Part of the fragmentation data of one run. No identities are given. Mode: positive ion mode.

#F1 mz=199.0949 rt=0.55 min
174.976 100
156.962 82
138.961 34
176.979 25
120.954 22
158.972 21
175.975 17
152.954 13
194.989 13
140.964 12
103.056 10
145.991 9
149.996 9
124.119 9
89.940 8
134.944 8
144.986 8
139.953 8

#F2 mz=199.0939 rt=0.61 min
174.975 100
120.954 63
138.959 38
192.984 37
156.967 36
158.967 33
176.980 32
116.976 21
157.963 18
106.991 16
84.960 13
180.066 12
98.059 12
123.949 12
66.927 11
194.994 11
107.056 10
116.932 10

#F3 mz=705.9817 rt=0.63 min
644.007 100
602.018 36
705.987 35
645.011 18
644.098 13
585.253 9
646.007 8
338.834 8
506.974 8
571.789 8
622.018 8
508.788 7
542.321 7
84.909 7
400.954 7
448.877 7
331.005 7
581.762 7

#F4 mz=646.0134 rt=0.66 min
644.011 100
646.020 11
417.464 6
472.662 6
493.281 6
483.275 6
544.805 6
295.204 5
535.362 5
618.071 5
557.424 5
508.802 5
452.897 5
644.173 5
369.879 5
454.142 5
331.208 5
477.932 5

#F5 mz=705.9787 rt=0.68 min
644.010 100
705.981 71
602.023 44
622.031 23
645.004 21
428.219 13
603.026 12
479.668 12
84.963 11
685.959 11
466.940 10
446.866 10
460.732 10
429.858 10
575.145 10
246.990 9
275.142 9
466.889 9

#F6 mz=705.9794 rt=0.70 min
644.009 100
705.979 18
602.022 18
645.022 11
622.020 10
559.604 8
685.960 8
492.898 8
497.494 8
562.017 8
606.154 7
174.064 7
603.027 7
376.145 7
415.898 7
438.840 6
300.184 6
644.880 6

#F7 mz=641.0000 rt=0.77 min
602.014 100
582.020 46
622.036 30
468.402 28
292.016 25
448.854 24
415.979 23
447.801 23
521.326 22
333.219 21
373.952 21
349.871 21
562.043 21
630.988 21
622.145 20
446.830 20
490.337 20
233.222 20

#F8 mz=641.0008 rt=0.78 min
602.026 100
331.218 42
464.529 41
426.838 35
458.129 35
465.408 29
435.980 28
428.985 28
548.813 26
446.853 26
599.959 26
211.153 25
540.323 25
306.994 24
379.883 24
313.204 24
431.988 24
433.986 24

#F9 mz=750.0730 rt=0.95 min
129.052 100
705.969 36
622.029 15
602.026 13
130.055 12
644.005 11
706.977 9
724.982 8
582.025 8
645.012 8
130.160 7
102.054 6
550.369 6
396.963 6
620.802 6
689.370 6
447.890 6
707.944 6

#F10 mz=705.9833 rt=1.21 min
644.010 100
645.013 28
705.981 21
602.020 15
646.011 11
273.210 6
448.525 6
430.835 6
499.176 6
540.014 6
620.958 6
496.833 5
490.799 5
55.932 5
486.830 5
659.981 5
253.072 5
489.729 5

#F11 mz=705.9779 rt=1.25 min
644.007 100
602.018 14
705.979 12
685.963 11
623.031 9
476.304 7
525.815 6
88.074 6
86.095 6
603.020 6
586.297 6
528.792 6
343.195 5
582.016 5
531.877 5
542.997 5
423.669 5
539.009 5

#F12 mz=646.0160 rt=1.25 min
644.010 100
357.802 11
426.748 11
644.093 9
643.765 9
478.789 8
515.401 8
513.354 7
514.896 7
532.505 7
490.869 7
395.883 7
495.810 7
644.169 7
477.324 7
158.974 6
345.235 6
407.918 6

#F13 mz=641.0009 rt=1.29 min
602.017 100
453.991 35
495.824 26
391.253 24
420.802 24
330.944 23
317.203 23
354.127 22
534.903 22
377.855 22
511.401 22
181.059 21
357.235 21
291.938 21
413.975 21
451.393 21
125.991 21
251.172 21

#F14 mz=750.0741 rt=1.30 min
129.052 100
705.977 25
130.161 18
723.988 12
659.966 11
129.076 11
308.913 11
563.453 10
564.274 10
399.180 10
501.426 9
516.377 9
126.058 9
625.720 9
644.030 9
313.116 9
131.059 8
357.896 8

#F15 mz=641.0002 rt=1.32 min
602.023 100
582.006 29
348.864 19
330.922 17
404.972 17
447.865 16
398.879 16
420.802 16
542.775 16
206.968 15
318.997 15
229.922 15
287.940 15
314.212 15
319.995 15
523.011 15
603.030 14
309.948 14

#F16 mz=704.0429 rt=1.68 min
644.008 100
602.022 19
645.014 11
503.440 9
503.748 8
314.320 7
572.778 7
444.329 7
563.816 7
399.415 7
559.877 6
293.145 6
518.796 6
607.805 6
639.993 6
380.949 6
391.792 6
462.855 6

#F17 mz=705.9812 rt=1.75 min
644.010 100
705.979 20
645.012 17
622.024 14
685.960 11
602.012 10
190.005 10
84.963 9
84.911 8
334.901 7
666.689 7
489.783 7
583.029 7
595.697 7
509.762 7
677.972 6
151.057 6
632.747 6

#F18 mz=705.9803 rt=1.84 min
644.006 100
602.015 34
705.979 20
645.009 17
677.983 9
582.016 8
484.329 8
645.103 8
399.824 7
646.016 7
685.964 6
622.040 6
522.443 6
559.779 6
603.023 6
645.961 6
516.779 6
505.789 6

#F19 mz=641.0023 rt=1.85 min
602.017 100
496.798 60
400.942 57
637.996 54
456.807 52
450.882 51
567.272 50
603.032 49
321.951 48
357.863 48
476.829 48
459.321 48
498.381 47
87.996 46
125.991 46
449.005 46
218.930 45
393.963 45

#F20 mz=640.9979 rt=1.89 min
602.018 100
455.989 49
160.897 41
313.206 41
481.830 40
631.092 36
532.795 35
433.779 35
287.950 34
585.628 33
293.172 33
123.995 32
430.951 32
373.966 32
426.871 32
298.987 31
622.031 31
421.345 30

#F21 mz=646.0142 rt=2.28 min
644.007 100
96.926 14
622.031 12
239.847 10
458.823 10
337.285 9
546.742 9
387.249 8
406.326 8
143.980 8
558.979 8
517.810 8
612.701 8
325.280 7
333.052 7
504.457 7
489.303 7
551.018 7

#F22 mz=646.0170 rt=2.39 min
644.009 100
622.042 16
350.817 10
223.154 9
396.885 9
491.311 9
455.830 9
426.420 9
125.029 8
322.215 8
466.868 8
504.784 8
546.213 8
281.994 7
313.947 7
497.517 7
577.876 7
553.770 7

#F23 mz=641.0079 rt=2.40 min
602.018 100
505.306 30
276.982 29
515.619 28
419.275 27
346.900 26
357.382 25
453.991 25
432.013 24
473.182 24
186.015 24
486.857 24
331.292 24
453.935 23
508.332 23
203.066 23
394.429 23
622.022 23

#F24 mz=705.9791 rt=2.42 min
644.009 100
645.006 33
705.983 33
622.031 14
551.751 12
602.019 12
441.995 11
419.857 10
486.134 10
500.456 10
519.540 10
531.832 10
513.486 10
607.110 9
625.806 9
497.903 9
86.911 9
355.974 9

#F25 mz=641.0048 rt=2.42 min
602.022 100
442.275 31
524.595 31
458.317 30
506.787 29
489.308 28
188.010 27
428.331 25
622.040 25
219.095 24
344.420 24
637.965 24
466.911 24
469.974 22
483.940 22
521.794 22
541.993 22
389.000 22

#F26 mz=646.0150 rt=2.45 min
644.009 100
418.871 13
380.852 12
500.207 12
453.965 11
512.005 10
545.270 10
541.780 10
295.180 9
503.837 9
346.888 9
436.071 9
484.784 9
563.435 9
420.480 9
133.097 8
623.024 8
529.785 8

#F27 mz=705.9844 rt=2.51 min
644.005 100
645.009 32
602.021 15
565.310 11
493.273 11
257.216 10
287.182 9
582.357 9
499.767 8
532.093 8
540.509 8
542.012 8
567.320 8
506.317 8
521.753 8
475.988 8
483.888 8
465.842 8

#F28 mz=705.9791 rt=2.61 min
644.012 100
645.015 24
602.030 20
705.978 20
646.025 16
442.868 16
607.991 14
641.201 12
487.805 12
642.707 12
664.268 12
152.060 11
451.844 11
460.984 11
85.051 11
486.787 11
504.002 11
635.059 11

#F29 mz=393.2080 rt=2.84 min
393.209 100
327.160 16
332.939 8
336.968 8
350.035 8
247.936 8
304.852 8
329.198 8
339.000 8
368.890 8
242.896 8
355.854 8
329.074 7
319.960 7
285.958 7
175.117 7
204.815 7
296.305 7

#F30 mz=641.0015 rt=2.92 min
602.023 100
602.456 52
452.843 49
494.842 45
364.300 42
500.789 42
101.074 41
471.548 41
498.710 41
347.841 41
386.377 41
270.912 40
383.826 38
524.281 38
516.300 38
313.199 35
244.929 35
538.814 34

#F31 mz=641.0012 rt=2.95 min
602.021 100
539.996 56
430.118 49
469.823 47
136.075 43
385.678 43
542.091 43
259.049 40
461.480 39
136.918 39
368.901 39
460.929 38
495.815 36
497.987 36
367.967 36
556.294 36
242.945 35
502.308 35

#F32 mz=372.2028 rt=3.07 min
336.946 100
271.931 91
297.993 91
247.932 90
354.884 87
267.988 84
251.929 80
268.985 80
329.956 78
202.108 77
105.068 71
81.069 70
245.934 68
311.000 67
243.942 66
187.060 65
145.056 63
299.139 63

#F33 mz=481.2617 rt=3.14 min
481.260 100
147.115 13
84.083 10
402.217 9
359.380 9
299.871 9
423.940 9
448.336 9
328.850 9
393.936 9
433.216 9
333.902 8
387.836 8
246.172 8
436.769 8
462.997 8
300.895 8
415.704 7

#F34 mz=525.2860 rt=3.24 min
525.288 100
374.093 9
420.004 9
270.974 8
420.843 8
485.152 8
334.858 8
437.775 8
441.485 8
201.113 7
348.898 7
354.898 7
129.102 7
138.121 7
251.109 7
261.908 7
280.870 7
356.244 7

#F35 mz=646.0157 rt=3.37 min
644.010 100
129.099 27
521.744 18
644.245 15
523.285 14
415.789 14
163.093 14
396.255 14
487.292 14
392.202 14
243.265 13
529.684 13
521.894 13
186.129 13
249.044 13
253.091 13
359.252 13
386.854 13

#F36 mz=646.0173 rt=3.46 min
644.009 100
159.079 22
602.012 14
86.097 13
243.134 13
351.987 12
567.784 12
623.044 12
474.995 11
624.335 11
426.162 11
184.117 11
528.386 11
129.107 10
136.061 10
513.423 10
351.829 10
500.279 10

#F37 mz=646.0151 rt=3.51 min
644.007 100
396.861 20
485.788 12
249.129 12
572.840 11
155.854 10
500.830 10
569.923 10
444.996 10
512.324 10
422.006 10
84.045 10
202.129 10
221.077 10
468.261 10
455.351 10
371.223 9
436.811 9

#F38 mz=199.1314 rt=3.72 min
174.973 100
156.963 59
138.953 21
96.936 19
140.952 19
157.964 18
176.975 16
122.948 16
194.994 14
134.942 14
93.069 13
84.957 13
158.968 13
120.974 12
87.963 11
104.999 10
170.973 10
76.966 10

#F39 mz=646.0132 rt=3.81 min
644.008 100
246.107 11
512.684 11
566.724 11
511.676 10
282.138 10
218.164 10
337.143 10
455.843 10
245.128 9
279.705 9
455.716 9
183.112 9
532.758 9
84.080 9
284.128 9
435.806 9
460.699 9

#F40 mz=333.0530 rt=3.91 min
333.051 100
156.069 12
331.203 11
170.053 9
313.212 8
107.049 8
245.087 8
306.891 8
127.047 8
176.892 8
250.019 8
167.088 7
240.137 7
241.116 7
158.936 7
270.900 7
101.133 7
198.987 7

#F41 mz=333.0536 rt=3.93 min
333.053 100
331.199 30
177.051 20
154.052 15
156.073 13
251.010 13
231.924 13
215.085 13
300.892 13
156.132 12
161.993 12
249.994 11
311.074 11
129.059 10
162.044 10
274.887 10
308.907 9
80.044 9

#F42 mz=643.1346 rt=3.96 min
333.062 100
334.065 14
335.055 7
129.106 5
602.023 4
46.938 4
136.073 4
337.059 4
207.143 4
518.002 4
355.059 4
471.531 3
378.919 3
508.023 3
408.834 3
436.424 3
362.337 3
150.061 3

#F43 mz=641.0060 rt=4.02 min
602.014 100
103.995 69
396.912 61
510.099 59
504.833 57
186.088 54
479.238 54
396.849 53
622.035 53
439.882 52
481.774 52
510.274 52
168.087 51
408.730 51
134.989 50
198.119 50
422.840 50
272.869 48

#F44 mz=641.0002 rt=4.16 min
602.027 100
120.079 89
396.849 51
129.102 49
84.046 35
155.087 35
407.280 34
159.094 33
187.128 33
497.752 33
521.276 33
407.348 32
325.668 31
389.352 31
310.901 31
133.063 30
321.063 30
102.058 30

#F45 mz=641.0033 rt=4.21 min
129.102 100
602.029 81
120.081 78
283.258 70
464.954 67
603.031 59
417.839 58
115.053 56
617.785 54
130.089 52
204.138 52
358.179 49
439.240 48
91.055 46
310.673 46
387.257 46
231.106 45
299.988 45

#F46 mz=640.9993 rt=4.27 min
602.015 100
120.083 59
445.336 58
136.074 53
226.153 51
311.291 51
529.768 50
84.043 49
318.138 47
370.124 46
283.220 45
509.803 45
86.097 44
226.125 44
185.167 44
110.068 43
603.012 43
562.290 43

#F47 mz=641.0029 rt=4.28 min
136.072 100
283.267 96
110.071 84
602.015 62
603.032 62
120.078 57
85.865 48
619.808 48
297.254 47
308.923 47
233.162 46
129.099 44
467.886 43
239.112 42
325.851 42
86.098 42
97.075 41
446.163 40

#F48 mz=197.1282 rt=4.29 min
174.973 100
156.961 23
138.951 15
157.960 14
104.040 7
48.054 7
169.078 7
140.952 7
193.982 7
124.878 7
153.958 7
175.982 7
136.957 6
152.951 6
134.942 6
106.075 6
158.964 6
170.004 6

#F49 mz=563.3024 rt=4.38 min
563.303 100
129.101 37
84.079 30
102.054 24
187.098 21
452.069 19
561.389 19
468.880 17
353.851 17
461.792 16
193.070 16
354.880 16
85.085 16
115.090 16
500.785 16
350.899 16
459.232 16
229.121 15

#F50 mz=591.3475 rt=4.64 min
278.190 100
233.132 23
279.194 20
234.133 6
191.086 4
280.209 4
91.052 4
105.070 4
117.068 3
155.085 3
218.109 2
466.855 2
543.082 2
199.058 2
158.095 2

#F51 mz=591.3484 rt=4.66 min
278.190 100
233.133 20
279.193 13
234.138 10
278.118 8
129.102 7
410.456 6
199.077 6
278.240 6
393.884 6
84.080 5
133.065 5
531.264 5
574.774 5
435.221 5
434.864 5
280.196 5
483.280 5

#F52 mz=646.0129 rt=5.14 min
644.011 100
366.211 28
502.803 21
350.389 19
111.071 18
489.880 15
534.283 15
144.069 15
376.867 15
440.808 15
240.132 14
604.824 14
129.106 14
155.120 14
90.975 14
468.329 14
491.386 14
102.050 13

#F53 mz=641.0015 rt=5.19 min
86.097 100
110.068 88
120.078 73
622.045 65
418.002 59
528.281 59
397.820 57
528.811 56
449.798 55
461.510 54
444.841 53
84.043 52
414.287 52
307.691 50
226.077 49
564.554 49
457.879 48
229.124 47

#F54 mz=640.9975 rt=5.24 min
110.070 100
602.021 85
240.140 78
172.076 78
120.077 76
332.947 60
518.000 54
379.023 52
448.888 51
185.165 50
488.801 50
235.145 48
398.848 48
436.250 48
464.320 48
441.318 47
226.158 46
492.757 46

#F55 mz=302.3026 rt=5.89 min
302.305 100
284.293 22
102.092 9
194.909 8
268.959 7
113.947 7
88.073 7
266.727 6
109.100 6
218.945 6
285.295 6
146.111 6
231.926 6
157.953 6
240.269 6
212.919 6
215.929 6
192.888 5

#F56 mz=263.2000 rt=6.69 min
184.101 100
200.953 17
127.974 15
129.078 15
230.945 14
145.041 14
171.964 13
169.073 13
91.051 13
243.950 13
98.985 13
167.083 12
199.103 12
172.173 12
116.043 12
239.912 12
106.085 11
181.041 11

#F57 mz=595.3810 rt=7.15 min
595.380 100
129.110 3
156.077 3
313.215 3
99.046 3
510.268 3
227.124 2
317.131 2
293.898 2
155.078 2
179.184 2
311.880 2
282.905 2
365.029 2
141.047 2
315.122 2
332.908 2
293.251 2

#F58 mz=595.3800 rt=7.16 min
595.380 100
127.036 3
293.204 3
296.046 3
323.258 2
331.213 2
410.787 2
449.828 2
539.715 2
339.216 2
261.022 2
397.844 2
188.065 2
486.788 2
361.676 2
464.107 2
336.410 2
397.143 2

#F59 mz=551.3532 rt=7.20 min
551.355 100
301.130 4
323.257 4
345.242 4
465.239 3
232.089 3
300.888 3
111.119 3
248.953 3
356.215 3
308.910 3
359.875 3
95.086 3
199.094 3
321.242 3
549.700 3
321.208 2
216.131 2

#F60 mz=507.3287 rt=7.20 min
507.328 100
421.233 5
155.066 4
381.190 4
259.117 3
200.103 3
406.235 3
155.086 3
144.046 3
339.293 3
166.101 2
453.881 2
111.040 2
112.050 2
199.097 2
301.081 2
111.113 2
301.122 2

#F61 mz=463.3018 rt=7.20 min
463.302 100
345.234 12
337.164 5
393.195 5
171.063 4
111.038 4
328.137 4
375.171 4
346.239 4
95.045 4
129.101 4
144.038 3
277.155 3
287.125 3
315.189 3
339.355 3
308.912 3
243.960 3

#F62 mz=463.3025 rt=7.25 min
463.302 100
357.228 14
141.057 12
327.235 11
122.084 11
307.179 11
337.174 11
461.105 11
171.064 11
220.097 11
254.964 10
177.094 10
264.185 9
345.260 9
203.094 9
210.095 9
342.214 9
394.208 9

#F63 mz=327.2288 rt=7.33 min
327.231 100
117.039 15
171.124 13
310.302 12
251.173 12
154.959 12
325.277 12
257.137 11
325.162 11
123.078 11
155.024 11
282.285 11
129.089 11
155.081 10
121.097 10
187.240 10
187.956 10
230.200 10

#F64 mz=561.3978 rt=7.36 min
561.395 100
241.918 13
277.181 12
175.104 12
330.882 12
301.085 12
409.177 12
331.220 11
477.421 11
367.289 11
357.860 11
387.257 10
262.073 10
399.992 10
406.443 10
309.161 10
477.134 10
206.997 9

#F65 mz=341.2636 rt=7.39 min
341.265 100
145.099 17
296.295 15
339.189 13
339.282 13
96.997 11
207.023 10
338.126 10
287.243 10
339.244 10
155.068 9
197.088 9
301.142 9
123.096 9
95.049 9
255.206 9
274.935 9
109.115 9

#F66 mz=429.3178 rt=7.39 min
429.317 100
311.294 14
301.113 9
324.323 9
141.827 7
284.098 7
172.129 6
157.009 6
167.140 6
345.225 6
313.201 6
101.042 6
293.156 6
154.080 6
339.249 6
341.186 6
413.270 5
123.120 5

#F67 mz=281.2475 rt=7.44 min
149.024 100
150.027 31
262.923 17
116.062 15
129.067 14
91.053 14
219.143 13
164.934 13
224.088 13
81.072 13
107.087 12
154.065 12
201.060 12
219.116 12
269.919 12
157.102 12
131.079 12
214.951 12

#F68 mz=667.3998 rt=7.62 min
667.402 100
664.467 11
170.051 10
111.046 9
155.014 9
623.035 9
343.900 9
292.999 8
420.815 8
556.746 8
222.973 8
534.913 8
390.185 7
338.876 7
360.369 7
413.151 7
192.952 7
360.853 7

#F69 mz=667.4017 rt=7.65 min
667.403 100
664.466 25
476.948 18
361.214 18
665.466 17
177.099 15
179.962 14
457.275 13
343.220 13
382.818 12
55.915 12
92.954 12
165.049 12
237.750 12
406.202 12
269.155 11
391.329 11
419.817 11

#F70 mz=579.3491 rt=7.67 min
579.347 100
301.138 16
305.238 7
577.420 6
199.064 6
155.030 5
313.208 5
493.235 5
346.212 5
406.335 5
271.177 5
170.051 5
235.240 5
346.238 5
309.204 5
449.980 5
297.241 5
306.984 5

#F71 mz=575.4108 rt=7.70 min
575.411 100
303.182 13
301.142 12
133.093 9
420.836 8
297.244 7
269.165 7
303.217 7
323.180 6
478.121 6
202.945 6
296.213 6
418.275 6
327.195 6
435.189 6
301.114 6
185.051 5
267.161 5

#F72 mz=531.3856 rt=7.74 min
531.386 100
379.206 9
375.044 7
348.097 7
529.319 7
213.012 7
352.917 7
383.861 7
439.191 7
303.174 6
448.295 6
304.853 6
355.198 6
438.758 6
496.117 6
158.967 6
426.248 6
475.178 6

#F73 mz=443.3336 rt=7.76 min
443.333 100
218.937 8
136.061 6
187.153 5
328.988 5
317.225 5
320.138 5
224.052 5
323.144 5
203.061 5
313.015 5
327.166 5
436.230 5
305.210 5
284.081 5
323.051 5
270.948 4
277.178 4

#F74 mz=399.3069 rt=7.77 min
399.307 100
296.293 23
331.954 9
196.026 8
154.938 7
136.932 7
214.087 6
271.158 6
340.216 6
115.960 6
209.133 6
303.189 6
110.028 6
135.077 6
179.017 6
109.065 6
145.046 6
191.004 5

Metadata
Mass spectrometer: maXis
Study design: Bacterial isolates from the International Space Station were extracted with 50% methanol and profiled by C18 LC-MS/MS in positive mode. The study pairs metabolomic data with metagenomes of each isolate. Runs include isolate samples, solvent and resuspension buffer blanks.
Method: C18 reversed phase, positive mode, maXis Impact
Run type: blank
Data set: Metabolome vs Metagenome Project
Keywords: Bacteria, ISS
